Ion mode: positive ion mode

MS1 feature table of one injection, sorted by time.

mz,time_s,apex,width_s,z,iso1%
241.895,532,1.7e1,5,-,-
223.997,532,8.1e0,3,-,-
115.966,532,2.7e1,12,-,-
182.986,533,3.7e1,11,-,-
100.511,533,2.3e1,6,-,-
303.894,533,1.0e1,8,-,-
111.520,533,1.3e1,5,-,-
112.955,534,9.1e0,3,-,-
142.999,535,9.0e0,5,-,-
242.907,535,7.1e0,3,-,-
201.015,536,4.1e1,24,-,-
258.897,536,1.2e1,4,-,-
111.985,537,2.4e1,8,-,-
169.981,537,2.0e1,11,-,-
236.945,537,6.1e0,5,-,-
100.513,538,1.8e1,9,-,-
139.964,538,9.1e0,3,-,-
141.000,539,1.4e1,6,-,-
154.999,539,4.1e1,3,-,-
420.227,539,9.1e0,2,-,-
157.998,540,1.2e1,6,-,-
171.998,540,7.1e0,5,-,-
128.956,540,4.9e1,33,-,-
790.379,540,2.5e1,3,-,-
489.108,540,2.3e1,4,-,-
159.974,540,1.3e1,4,-,-
182.990,541,3.6e1,9,-,-
145.935,541,1.3e1,6,-,-
795.326,541,1.3e1,4,-,-
267.132,541,3.7e1,11,-,-
433.255,541,2.6e1,7,-,-
201.011,542,3.2e1,6,-,-
488.266,542,2.1e1,4,-,-
791.385,542,1.5e1,6,-,-
102.038,542,7.1e0,3,-,-
369.177,543,2.3e1,5,-,-
487.099,543,1.1e1,3,-,-
102.093,543,2.3e1,13,-,-
145.968,544,7.1e0,3,-,-
100.509,544,1.8e1,4,-,-
113.017,544,1.1e1,9,-,-
142.975,544,9.1e0,5,-,-
110.522,544,7.7e0,2,-,-
471.258,544,7.1e0,4,-,-
155.002,545,3.7e1,8,-,-
107.072,545,6.1e0,4,-,-
111.989,546,2.0e1,5,-,-
185.990,546,1.4e1,4,-,-
114.976,546,1.1e1,4,-,-
149.026,546,7.1e0,7,-,-
102.034,546,6.1e0,5,-,-
386.219,546,6.1e0,4,-,-
169.980,547,2.1e1,5,-,-
241.887,547,1.4e1,7,-,-
192.996,547,6.1e0,4,-,-
107.075,547,6.1e0,8,-,-
790.388,548,2.1e1,9,-,-
112.520,548,9.4e0,3,-,-
115.966,549,2.0e1,13,-,-
141.003,550,7.1e0,3,-,-
121.070,551,3.2e1,7,-,-
184.989,551,1.7e1,5,-,-
147.069,551,7.1e0,4,-,-
100.015,551,7.1e0,8,-,-
186.968,551,3.7e1,4,-,-
201.014,552,3.8e1,11,-,-
121.067,552,3.1e1,11,-,-
101.074,552,9.1e0,9,-,-
466.227,553,3.6e1,3,-,-
139.966,553,1.0e1,5,-,-
186.962,555,3.4e1,4,-,-
466.233,555,3.6e1,7,-,-
182.990,556,3.9e1,11,-,-
143.967,556,2.4e1,10,-,-
169.986,556,1.6e1,4,-,-
425.152,556,1.2e1,5,-,-
100.511,556,2.5e1,13,-,-
102.094,556,2.4e1,15,-,-
115.970,556,2.1e1,2,-,-
369.173,556,1.4e1,6,-,-
258.898,556,1.3e1,5,-,-
111.986,557,2.0e1,8,-,-
185.994,557,1.8e1,3,-,-
488.257,557,1.9e1,4,-,-
117.945,557,9.1e0,4,-,-
130.016,558,9.1e0,9,-,-
204.975,558,7.1e0,5,-,-
112.526,558,1.2e1,4,-,-
114.975,558,8.1e0,2,-,-
101.508,558,6.1e0,5,-,-
111.524,559,1.6e1,2,-,-
155.000,560,4.3e1,11,-,-
130.970,560,3.4e1,5,-,-
110.021,560,3.8e1,44,-,-
153.007,560,6.1e0,5,-,-
140.997,561,8.1e0,3,-,-
115.964,562,1.6e1,3,-,-
102.032,562,6.2e0,5,-,-
186.965,562,4.0e1,6,-,-
100.013,562,8.1e0,7,-,-
146.981,562,6.1e0,4,-,-
159.977,563,1.4e1,8,-,-
115.971,563,2.3e1,16,-,-
169.984,563,1.6e1,6,-,-
182.987,564,4.2e1,5,-,-
125.967,564,7.1e0,3,-,-
201.013,565,3.4e1,11,-,-
141.000,565,8.1e0,3,-,-
112.521,566,1.1e1,6,-,-
153.986,567,1.1e1,3,-,-
100.510,567,2.2e1,10,-,-
171.998,569,1.3e1,4,-,-
112.517,569,9.0e0,4,-,-
144.980,569,7.1e0,3,-,-
130.969,570,3.6e1,16,-,-
113.020,570,1.4e1,12,-,-
156.990,570,7.2e0,9,-,-
139.993,570,2.2e1,5,-,-
100.013,572,8.1e0,7,-,-
201.013,572,3.2e1,3,-,-
112.521,572,9.1e0,2,-,-
101.509,573,6.1e0,5,-,-
185.987,573,1.7e1,4,-,-
111.986,574,2.0e1,19,-,-
111.523,574,1.8e1,4,-,-
140.999,574,1.5e1,2,-,-
158.005,574,8.5e0,7,-,-
101.074,574,7.1e0,4,-,-
102.097,575,1.6e1,4,-,-
130.013,575,8.1e0,4,-,-
241.892,577,1.8e1,4,-,-
112.963,577,7.5e0,6,-,-
102.094,577,1.7e1,7,-,-
303.891,578,9.1e0,4,-,-
142.968,578,1.4e1,4,-,-
140.996,578,1.1e1,5,-,-
111.521,580,2.0e1,6,-,-
114.972,580,8.1e0,4,-,-
143.967,582,1.9e1,3,-,-
185.993,582,1.7e1,4,-,-
130.972,583,3.8e1,24,-,-
102.131,583,6.6e0,4,-,-
165.991,583,1.1e1,4,-,-
223.997,584,9.2e0,4,-,-
101.075,584,8.1e0,5,-,-
114.977,586,8.1e0,2,-,-
182.986,586,3.6e1,13,-,-
183.080,587,1.6e1,5,-,-
144.988,587,8.1e0,4,-,-
153.982,587,6.1e0,5,-,-
139.990,588,2.7e1,9,-,-
102.135,588,7.1e0,4,-,-
186.965,588,3.8e1,12,-,-
115.968,588,2.2e1,17,-,-
111.525,588,1.8e1,7,-,-
117.967,589,8.1e0,5,-,-
100.512,590,2.9e1,23,-,-
184.994,590,1.9e1,7,-,-
275.203,590,7.1e0,5,-,-
156.004,590,6.5e0,4,-,-
159.970,590,1.3e1,8,-,-
140.997,592,1.5e1,6,-,-
142.969,592,1.2e1,6,-,-
100.014,593,8.1e0,7,-,-
139.994,594,2.6e1,7,-,-
201.015,595,2.9e1,9,-,-
183.089,595,1.4e1,8,-,-
145.959,595,1.4e1,7,-,-
241.896,596,1.6e1,5,-,-
158.007,596,8.1e0,4,-,-
112.963,596,1.2e1,16,-,-
117.968,596,9.1e0,10,-,-
101.075,596,8.1e0,5,-,-
139.991,598,3.6e1,4,-,-
242.891,599,6.7e0,5,-,-
415.215,599,3.4e1,9,-,-
184.986,599,2.6e1,3,-,-
142.966,599,1.3e1,5,-,-
149.954,599,6.1e0,5,-,-
115.968,600,2.3e1,3,-,-
185.994,600,2.2e1,7,-,-
111.524,601,2.0e1,5,-,-
140.996,601,1.5e1,5,-,-
113.018,601,1.2e1,14,-,-
153.989,601,6.1e0,4,-,-
101.071,602,9.1e0,4,-,-
502.289,602,7.9e0,3,-,-
191.184,602,7.1e0,4,-,-
184.989,604,2.5e1,6,-,-
241.890,604,2.0e1,4,-,-
165.987,604,1.0e1,5,-,-
126.964,604,8.1e0,4,-,-
140.965,605,1.0e1,6,-,-
100.013,605,8.8e0,6,-,-
127.970,605,6.1e0,5,-,-
110.525,605,7.4e0,5,-,-
139.990,606,2.6e1,4,-,-
303.887,606,1.2e1,6,-,-
117.961,606,1.1e1,3,-,-
139.997,606,2.6e1,5,-,-
